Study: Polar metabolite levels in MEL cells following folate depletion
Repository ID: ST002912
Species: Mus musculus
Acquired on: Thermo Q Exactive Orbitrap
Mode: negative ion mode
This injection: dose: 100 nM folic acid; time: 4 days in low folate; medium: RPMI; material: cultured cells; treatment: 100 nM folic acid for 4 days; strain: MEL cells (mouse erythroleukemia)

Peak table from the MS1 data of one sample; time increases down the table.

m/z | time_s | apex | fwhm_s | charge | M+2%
222.916 | 837 | 6.7e4 | 61 | - | -
320.897 | 837 | 4.1e4 | 55 | - | -
538.937 | 837 | 3.6e4 | 24 | - | -
262.909 | 837 | 2.7e4 | 58 | - | -
577.961 | 839 | 2.6e4 | 16 | - | -
288.476 | 840 | 6.4e4 | 15 | - | -
134.048 | 840 | 5.6e4 | 36 | - | -
180.959 | 840 | 5.6e4 | 57 | - | -
555.992 | 840 | 4.4e4 | 18 | - | -
90.972 | 842 | 4.1e5 | 25 | - | -
125.900 | 842 | 5.3e4 | 28 | - | -
139.027 | 842 | 5.2e4 | 15 | - | -
162.961 | 842 | 3.2e4 | 57 | - | -
134.961 | 842 | 2.7e4 | 256 | - | -
328.880 | 842 | 2.2e4 | 28 | - | -
94.993 | 845 | 2.8e5 | 19 | - | -
246.931 | 845 | 3.7e4 | 49 | - | -
237.951 | 846 | 2.3e4 | 77 | - | -
289.021 | 848 | 4.6e5 | 16 | 1 | -
96.978 | 849 | 1.6e5 | 35 | - | -
254.016 | 851 | 3.3e5 | 89 | 1 | -
175.017 | 851 | 2.4e4 | 13 | - | -
174.963 | 854 | 2.8e4 | 27 | - | -
188.021 | 854 | 2.6e4 | 35 | - | -
179.057 | 854 | 2.5e4 | 21 | - | -
84.009 | 855 | 4.8e5 | 6 | - | -
198.955 | 855 | 1.4e5 | 425 | - | -
95.980 | 857 | 2.4e5 | 44 | - | -
237.125 | 857 | 1.5e5 | 391 | - | -
87.045 | 857 | 3.7e4 | 385 | - | -
391.169 | 857 | 2.7e4 | 22 | - | -
199.955 | 857 | 2.5e4 | 58 | - | -
236.106 | 857 | 2.5e4 | 59 | - | -
232.925 | 858 | 1.6e5 | 43 | - | -
211.061 | 858 | 6.7e4 | 27 | - | -
370.204 | 858 | 5.7e4 | 16 | - | -
578.944 | 858 | 3.8e4 | 16 | - | -
185.082 | 858 | 3.2e4 | 259 | - | -
154.088 | 858 | 2.8e4 | 125 | - | -
310.903 | 858 | 2.8e4 | 70 | - | -
147.067 | 858 | 2.7e4 | 179 | - | -
235.122 | 858 | 2.6e4 | 74 | - | -
233.925 | 858 | 2.6e4 | 50 | - | -
373.067 | 858 | 2.3e4 | 24 | - | -
169.088 | 858 | 2.2e4 | 198 | - | -
293.177 | 860 | 4.1e5 | 530 | - | -
105.020 | 860 | 1.9e5 | 70 | - | -
178.060 | 860 | 8.2e4 | 28 | - | -
169.099 | 860 | 6.8e4 | 130 | - | -
221.155 | 860 | 3.4e4 | 37 | - | -
175.033 | 860 | 2.9e4 | 41 | - | -
281.152 | 860 | 2.8e4 | 157 | - | -
369.188 | 860 | 2.7e4 | 19 | - | -
289.469 | 860 | 2.4e4 | 16 | - | -
407.146 | 860 | 2.3e4 | 21 | - | -
227.093 | 860 | 2.3e4 | 112 | - | -
135.030 | 861 | 2.0e5 | 22 | - | -
154.948 | 861 | 1.9e5 | 40 | - | -
288.968 | 861 | 1.4e5 | 13 | - | -
521.329 | 861 | 7.5e4 | 16 | 1 | -
379.208 | 861 | 6.3e4 | 18 | - | -
295.035 | 861 | 5.1e4 | 27 | - | -
251.095 | 861 | 4.9e4 | 19 | - | -
239.141 | 861 | 4.7e4 | 359 | - | -
257.087 | 861 | 4.3e4 | 25 | - | -
271.082 | 861 | 3.1e4 | 25 | - | -
565.296 | 861 | 2.9e4 | 15 | - | -
319.050 | 861 | 2.4e4 | 35 | - | -
317.026 | 861 | 2.4e4 | 29 | - | -
242.177 | 861 | 2.1e4 | 116 | - | -
111.009 | 863 | 3.6e5 | 80 | - | -
369.200 | 863 | 3.6e5 | 18 | - | -
347.217 | 863 | 2.1e5 | 16 | 1 | -
174.102 | 863 | 1.9e5 | 21 | 1 | -
235.080 | 863 | 1.6e5 | 31 | - | -
156.078 | 863 | 1.4e5 | 19 | - | -
229.063 | 863 | 1.2e5 | 24 | - | -
174.955 | 863 | 1.0e5 | 34 | - | -
213.085 | 863 | 9.9e4 | 21 | - | -
258.083 | 863 | 7.9e4 | 22 | - | -
138.094 | 863 | 6.9e4 | 21 | - | -
556.976 | 863 | 6.2e4 | 16 | - | -
182.110 | 863 | 5.7e4 | 21 | - | -
125.900 | 863 | 4.7e4 | 22 | - | -
190.036 | 863 | 4.2e4 | 92 | - | -
148.034 | 863 | 3.8e4 | 151 | - | -
279.070 | 863 | 3.6e4 | 27 | - | -
251.053 | 863 | 3.6e4 | 25 | - | -
127.999 | 863 | 3.6e4 | 25 | - | -
357.226 | 863 | 3.5e4 | 16 | - | -
118.051 | 863 | 3.3e4 | 35 | - | -
293.064 | 863 | 2.9e4 | 29 | - | -
132.031 | 863 | 2.9e4 | 25 | - | -
385.164 | 863 | 2.5e4 | 13 | - | -
407.050 | 863 | 2.4e4 | 25 | - | -
96.970 | 864 | 4.1e5 | 27 | - | -
90.972 | 864 | 3.9e5 | 30 | - | -
236.006 | 864 | 9.5e4 | 47 | - | -
505.979 | 864 | 8.6e4 | 15 | - | -
391.182 | 864 | 7.6e4 | 19 | - | -
301.052 | 864 | 6.2e4 | 32 | - | -
252.487 | 864 | 6.0e4 | 15 | - | -
134.048 | 864 | 5.7e4 | 32 | - | -
208.986 | 864 | 2.7e4 | 35 | - | -
531.337 | 864 | 2.3e4 | 10 | - | -
237.078 | 864 | 2.3e4 | 131 | - | -
238.129 | 864 | 2.2e4 | 165 | - | -
205.095 | 866 | 5.7e4 | 25 | - | -
163.025 | 866 | 3.9e4 | 145 | - | -
173.046 | 866 | 2.5e4 | 9 | - | -
325.167 | 866 | 2.2e4 | 65 | - | -
164.036 | 866 | 2.2e4 | 255 | - | -
173.958 | 867 | 1.6e5 | 35 | - | -
120.973 | 867 | 1.4e5 | 140 | - | -
251.016 | 867 | 5.5e4 | 29 | - | -
279.471 | 867 | 4.4e4 | 21 | - | -
559.950 | 867 | 3.6e4 | 12 | - | -
101.025 | 870 | 3.1e5 | 32 | - | -
110.025 | 870 | 3.0e5 | 35 | - | -
99.009 | 870 | 2.3e5 | 19 | - | -
135.030 | 870 | 2.2e5 | 81 | - | -
253.078 | 870 | 5.0e4 | 29 | - | -
347.027 | 870 | 3.8e4 | 25 | - | -
537.980 | 870 | 3.8e4 | 37 | - | -
335.028 | 870 | 3.0e4 | 35 | - | -
341.044 | 870 | 2.3e4 | 32 | - | -
236.954 | 871 | 3.5e4 | 60 | - | -
359.982 | 871 | 2.6e4 | 15 | - | -
235.954 | 873 | 2.7e5 | 257 | - | -
313.932 | 873 | 1.3e5 | 68 | - | -
314.932 | 873 | 2.2e4 | 59 | - | -
116.929 | 880 | 2.2e5 | 44 | - | -
125.900 | 880 | 3.1e4 | 25 | - | -
95.980 | 882 | 2.2e5 | 19 | - | -
96.970 | 888 | 3.7e5 | 62 | - | -
117.020 | 889 | 2.6e5 | 35 | - | -
110.025 | 891 | 2.5e5 | 11 | - | -
273.884 | 891 | 5.4e4 | 196 | - | -
505.991 | 892 | 2.2e4 | 47 | - | -
116.929 | 894 | 3.9e5 | 66 | - | -
96.978 | 894 | 1.4e5 | 29 | - | -
76.992 | 894 | 2.6e4 | 140 | - | -
134.048 | 897 | 5.4e4 | 42 | - | -
272.884 | 898 | 2.1e5 | 204 | - | -
194.941 | 898 | 3.4e4 | 58 | - | -
125.900 | 903 | 3.2e4 | 26 | - | -
101.025 | 904 | 2.9e5 | 53 | - | -
112.938 | 904 | 3.7e4 | 14 | - | -
291.954 | 904 | 2.1e4 | 36 | - | -
125.900 | 907 | 3.0e4 | 17 | - | -
110.025 | 910 | 2.6e5 | 18 | - | -
105.020 | 910 | 1.7e5 | 24 | - | -
75.995 | 910 | 2.3e4 | 224 | - | -
94.993 | 912 | 3.4e5 | 24 | - | -
96.978 | 915 | 1.3e5 | 27 | - | -
111.009 | 918 | 2.8e5 | 11 | - | -
280.906 | 918 | 2.5e4 | 167 | - | -
220.937 | 919 | 3.8e4 | 193 | - | -
134.048 | 922 | 5.1e4 | 11 | - | -
238.893 | 925 | 7.5e4 | 20 | - | -
320.897 | 925 | 5.1e4 | 184 | - | -
125.901 | 925 | 3.0e4 | 20 | - | -
120.973 | 927 | 1.3e5 | 21 | - | -
257.925 | 927 | 2.8e4 | 180 | - | -
110.025 | 930 | 2.8e5 | 26 | - | -
111.009 | 930 | 2.4e5 | 14 | - | -
90.972 | 933 | 3.5e5 | 11 | - | -
318.859 | 936 | 3.8e4 | 21 | - | -
127.015 | 939 | 2.4e4 | 319 | - | -
101.025 | 941 | 2.8e5 | 24 | - | -
105.020 | 941 | 1.6e5 | 35 | - | -
134.048 | 941 | 5.0e4 | 27 | - | -
95.980 | 942 | 1.9e5 | 33 | - | -
116.960 | 944 | 1.2e5 | 11 | - | -
148.962 | 944 | 2.7e4 | 215 | - | -
111.009 | 945 | 2.6e5 | 45 | - | -
188.955 | 945 | 3.0e4 | 178 | - | -
90.972 | 947 | 3.7e5 | 15 | - | -
116.960 | 953 | 1.3e5 | 9 | - | -
116.929 | 954 | 3.3e5 | 11 | - | -
96.970 | 954 | 2.9e5 | 11 | - | -
96.978 | 954 | 1.2e5 | 21 | - | -
90.972 | 957 | 3.8e5 | 20 | - | -
116.960 | 957 | 1.3e5 | 32 | - | -
101.025 | 960 | 2.5e5 | 6 | - | -
125.900 | 962 | 2.4e4 | 35 | - | -
134.048 | 963 | 4.4e4 | 11 | - | -
94.984 | 965 | 2.6e4 | 15 | - | -
125.901 | 966 | 2.7e4 | 29 | - | -
101.025 | 968 | 2.4e5 | 6 | - | -
96.978 | 969 | 1.3e5 | 44 | - | -
94.993 | 971 | 4.6e5 | 59 | - | -
90.972 | 974 | 3.4e5 | 9 | - | -
120.973 | 974 | 1.7e5 | 48 | - | -
134.048 | 974 | 4.5e4 | 9 | - | -
110.025 | 975 | 2.8e5 | 29 | - | -
99.009 | 975 | 1.6e5 | 79 | - | -
134.048 | 980 | 4.3e4 | 18 | - | -
117.020 | 981 | 2.3e5 | 124 | - | -
101.025 | 983 | 3.0e5 | 21 | - | -
110.025 | 983 | 2.7e5 | 35 | - | -
135.030 | 983 | 1.7e5 | 45 | - | -
135.971 | 986 | 7.9e4 | 130 | - | -
105.020 | 992 | 1.6e5 | 32 | - | -
101.025 | 993 | 2.6e5 | 15 | - | -
95.980 | 993 | 1.7e5 | 15 | - | -
130.088 | 996 | 1.2e5 | 38 | - | -
134.048 | 1001 | 4.6e4 | 9 | - | -
96.978 | 1002 | 1.1e5 | 11 | - | -
135.030 | 1004 | 1.7e5 | 36 | 1 | -
125.901 | 1005 | 2.5e4 | 12 | - | -
101.025 | 1010 | 2.8e5 | 23 | - | -
105.020 | 1012 | 1.6e5 | 8 | - | -
95.981 | 1016 | 1.7e5 | 18 | - | -
90.972 | 1018 | 3.6e5 | 27 | - | -
96.970 | 1018 | 3.0e5 | 23 | - | -
75.009 | 1018 | 1.2e5 | 85 | - | -
192.912 | 1018 | 5.2e4 | 133 | - | -
110.025 | 1019 | 2.9e5 | 23 | - | -
328.926 | 1019 | 2.1e5 | 195 | - | -
105.020 | 1019 | 1.6e5 | 21 | - | -
121.030 | 1019 | 1.4e5 | 92 | - | -
406.904 | 1019 | 1.3e5 | 193 | - | -
117.929 | 1019 | 6.2e4 | 181 | - | -
134.048 | 1019 | 5.0e4 | 42 | - | -
330.923 | 1019 | 3.0e4 | 134 | - | -
125.900 | 1019 | 2.3e4 | 27 | - | -
274.881 | 1021 | 2.4e4 | 101 | - | -
96.978 | 1030 | 1.1e5 | 30 | - | -
101.025 | 1031 | 2.8e5 | 14 | - | -
96.970 | 1031 | 2.7e5 | 14 | - | -
350.862 | 1031 | 3.9e4 | 190 | - | -
329.926 | 1033 | 3.4e4 | 163 | - | -
118.919 | 1034 | 2.8e4 | 175 | - | -
116.929 | 1042 | 4.5e5 | 23 | - | -
90.972 | 1042 | 3.5e5 | 38 | - | -
95.980 | 1042 | 1.7e5 | 17 | - | -
195.906 | 1042 | 1.4e5 | 229 | - | -
407.904 | 1046 | 2.6e4 | 177 | - | -
96.970 | 1048 | 2.7e5 | 12 | - | -
144.976 | 1048 | 1.2e5 | 80 | - | -
134.048 | 1048 | 4.9e4 | 11 | - | -
110.025 | 1049 | 2.8e5 | 23 | - | -
111.009 | 1049 | 2.5e5 | 88 | - | -
196.904 | 1049 | 3.3e4 | 219 | - | -
95.980 | 1051 | 1.6e5 | 26 | - | -
96.970 | 1058 | 3.0e5 | 51 | - | -
90.972 | 1060 | 3.4e5 | 8 | - | -
114.934 | 1060 | 2.6e4 | 110 | - | -
89.025 | 1061 | 4.5e5 | 6 | - | -
120.973 | 1066 | 2.5e5 | 88 | - | -
332.898 | 1066 | 4.3e4 | 121 | - | -
110.025 | 1067 | 2.8e5 | 15 | 1 | -
101.025 | 1067 | 2.6e5 | 17 | - | -
134.048 | 1067 | 5.0e4 | 15 | - | -
90.972 | 1069 | 3.2e5 | 15 | - | -
314.887 | 1069 | 9.0e4 | 157 | - | -
250.948 | 1070 | 2.0e5 | 199 | - | -
392.865 | 1070 | 3.3e4 | 146 | - | -
94.984 | 1072 | 2.1e4 | 32 | - | -
111.009 | 1075 | 2.3e5 | 12 | - | -
154.948 | 1075 | 5.2e4 | 53 | - | -
134.048 | 1075 | 4.1e4 | 8 | - | -
176.936 | 1075 | 3.0e4 | 124 | - | -
130.088 | 1076 | 1.2e5 | 74 | 1 | -
154.960 | 1076 | 1.0e5 | 177 | - | -
98.967 | 1076 | 8.9e4 | 51 | - | -
252.945 | 1076 | 2.2e4 | 145 | - | -
90.972 | 1078 | 3.3e5 | 29 | - | -
172.971 | 1078 | 3.2e5 | 195 | - | -
120.973 | 1078 | 2.7e5 | 9 | - | -
122.968 | 1078 | 1.7e5 | 221 | - | -
95.980 | 1078 | 1.6e5 | 18 | - | -
96.978 | 1078 | 1.1e5 | 30 | - | -
116.960 | 1081 | 1.2e5 | 60 | - | -
134.048 | 1084 | 5.0e4 | 9 | - | -
96.978 | 1085 | 9.2e4 | 6 | - | -
129.020 | 1087 | 4.0e5 | 11 | - | -
112.936 | 1090 | 7.7e4 | 184 | - | -
414.847 | 1090 | 3.1e4 | 79 | - | -
251.948 | 1090 | 2.4e4 | 168 | - | -
114.952 | 1095 | 6.3e4 | 229 | - | -
336.869 | 1095 | 3.6e4 | 124 | - | -
134.048 | 1098 | 4.3e4 | 14 | - | -
122.968 | 1099 | 2.0e5 | 8 | - | -
101.025 | 1101 | 3.0e5 | 90 | - | -
134.048 | 1105 | 3.9e4 | 6 | - | -
157.910 | 1105 | 3.8e4 | 33 | - | -
116.960 | 1107 | 1.2e5 | 39 | - | -
158.909 | 1107 | 6.5e4 | 33 | - | -
154.973 | 1107 | 2.6e4 | 89 | - | -
254.920 | 1110 | 1.0e5 | 151 | - | -
354.880 | 1110 | 6.7e4 | 133 | - | -
294.913 | 1110 | 2.7e4 | 75 | - | -
90.972 | 1111 | 3.0e5 | 14 | - | -
96.970 | 1111 | 2.4e5 | 15 | - | -
156.909 | 1111 | 1.7e5 | 32 | - | -
160.911 | 1111 | 5.8e4 | 35 | - | -
376.862 | 1111 | 5.1e4 | 68 | - | -
99.009 | 1113 | 1.2e5 | 8 | - | -
232.938 | 1113 | 2.4e4 | 156 | - | -
276.902 | 1116 | 3.4e4 | 79 | - | -
146.966 | 1119 | 3.7e5 | 18 | - | -
112.936 | 1119 | 7.1e4 | 37 | - | -
316.895 | 1119 | 4.4e4 | 12 | - | -
134.048 | 1119 | 4.3e4 | 6 | - | -
382.866 | 1119 | 2.6e4 | 9 | - | -
234.945 | 1120 | 4.5e4 | 25 | - | -
482.827 | 1120 | 3.0e4 | 9 | - | -
355.880 | 1120 | 2.8e4 | 9 | - | -
118.009 | 1120 | 2.7e4 | 104 | - | -
335.884 | 1120 | 2.5e4 | 6 | - | -
388.866 | 1122 | 3.2e4 | 6 | - | -
338.886 | 1122 | 2.6e4 | 8 | - | -
371.872 | 1122 | 2.5e4 | 9 | - | -
477.837 | 1123 | 2.4e4 | 6 | - | -
441.847 | 1123 | 2.4e4 | 6 | - | -
576.805 | 1125 | 5.3e4 | 7 | - | -
375.870 | 1125 | 3.1e4 | 7 | - | -
488.831 | 1125 | 2.4e4 | 8 | - | -
134.048 | 1126 | 4.8e4 | 9 | - | -
609.792 | 1126 | 4.8e4 | 7 | - | -
556.809 | 1126 | 4.0e4 | 12 | - | -
662.774 | 1126 | 3.8e4 | 9 | - | -
160.062 | 1126 | 3.2e4 | 240 | - | -
715.759 | 1126 | 2.8e4 | 6 | - | -
472.851 | 1126 | 2.5e4 | 10 | - | -
194.953 | 1128 | 8.0e4 | 78 | - | -
548.817 | 1128 | 3.7e4 | 6 | - | -
515.833 | 1128 | 3.7e4 | 10 | - | -
601.801 | 1128 | 3.6e4 | 9 | - | -
568.816 | 1128 | 3.5e4 | 9 | - | -
726.751 | 1128 | 2.9e4 | 7 | - | -
115.052 | 1128 | 2.4e4 | 10 | - | -
110.025 | 1129 | 3.2e5 | 35 | - | -
98.967 | 1129 | 8.9e4 | 49 | - | -
160.965 | 1129 | 8.3e4 | 16 | - | -
138.942 | 1129 | 7.9e4 | 20 | - | -
178.976 | 1129 | 5.7e4 | 18 | - | -
682.774 | 1129 | 4.5e4 | 10 | - | -
735.755 | 1129 | 3.9e4 | 9 | - | -
156.944 | 1131 | 3.0e5 | 23 | - | -
135.030 | 1131 | 1.9e5 | 195 | - | -
140.966 | 1131 | 1.7e5 | 22 | - | -
100.989 | 1131 | 1.0e5 | 9 | - | -
125.036 | 1131 | 6.2e4 | 69 | - | -
292.909 | 1131 | 5.4e4 | 10 | - | -
139.052 | 1131 | 4.2e4 | 175 | - | -
152.929 | 1131 | 3.1e4 | 12 | - | -
693.768 | 1131 | 2.9e4 | 7 | - | -
128.036 | 1132 | 4.7e5 | 17 | - | -
111.009 | 1132 | 2.8e5 | 75 | - | -
134.986 | 1132 | 2.5e5 | 19 | - | -
109.041 | 1132 | 9.4e4 | 42 | - | -
91.022 | 1132 | 7.5e4 | 30 | - | -
113.036 | 1132 | 6.7e4 | 25 | - | -
91.040 | 1132 | 6.6e4 | 15 | - | -
909.372 | 1132 | 5.8e4 | 6 | - | -
157.087 | 1132 | 5.3e4 | 27 | - | -
151.052 | 1132 | 3.8e4 | 99 | - | -
200.958 | 1134 | 4.7e5 | 53 | - | -
246.930 | 1134 | 1.5e5 | 49 | - | -
136.041 | 1134 | 1.5e5 | 184 | - | -
122.961 | 1134 | 9.8e4 | 10 | - | -
143.035 | 1134 | 4.8e4 | 222 | - | -
250.921 | 1135 | 2.2e5 | 11 | - | -
101.981 | 1135 | 8.5e4 | 26 | - | -
434.845 | 1135 | 8.0e4 | 11 | - | -
123.057 | 1135 | 7.6e4 | 31 | - | -
262.908 | 1136 | 1.7e5 | 31 | - | -
418.867 | 1136 | 8.0e4 | 13 | - | -
122.933 | 1136 | 6.5e4 | 9 | - | -
82.975 | 1138 | 3.7e5 | 9 | - | -
352.895 | 1138 | 1.2e5 | 16 | - | -
154.948 | 1138 | 6.6e4 | 11 | - | -
438.867 | 1139 | 2.3e5 | 40 | - | -
180.959 | 1139 | 1.7e5 | 23 | - | -
328.880 | 1139 | 1.4e5 | 44 | - | -
507.336 | 1139 | 1.0e5 | 9 | - | -
286.923 | 1139 | 8.4e4 | 13 | - | -
122.963 | 1141 | 3.9e5 | 11 | - | -
372.895 | 1141 | 3.1e5 | 43 | - | -
439.864 | 1141 | 1.9e5 | 34 | - | -
180.927 | 1141 | 1.8e5 | 33 | - | -
558.819 | 1141 | 1.5e5 | 31 | - | -
142.983 | 1141 | 1.4e5 | 31 | - | -
397.861 | 1142 | 2.3e5 | 13 | - | -
286.891 | 1142 | 2.1e5 | 26 | - | -
246.899 | 1142 | 1.6e5 | 26 | - | -
122.931 | 1142 | 1.5e5 | 30 | - | -
416.843 | 1142 | 1.1e5 | 13 | - | -
91.746 | 1142 | 9.9e4 | 30 | - | -
82.975 | 1143 | 4.5e5 | 6 | - | -
845.732 | 1143 | 2.9e5 | 21 | - | -
450.842 | 1143 | 2.2e5 | 6 | - | -
364.875 | 1143 | 2.2e5 | 10 | - | -
813.740 | 1143 | 2.1e5 | 20 | - | -
588.838 | 1143 | 2.0e5 | 24 | - | -
590.817 | 1143 | 2.0e5 | 24 | - | -
412.887 | 1143 | 1.6e5 | 13 | - | -
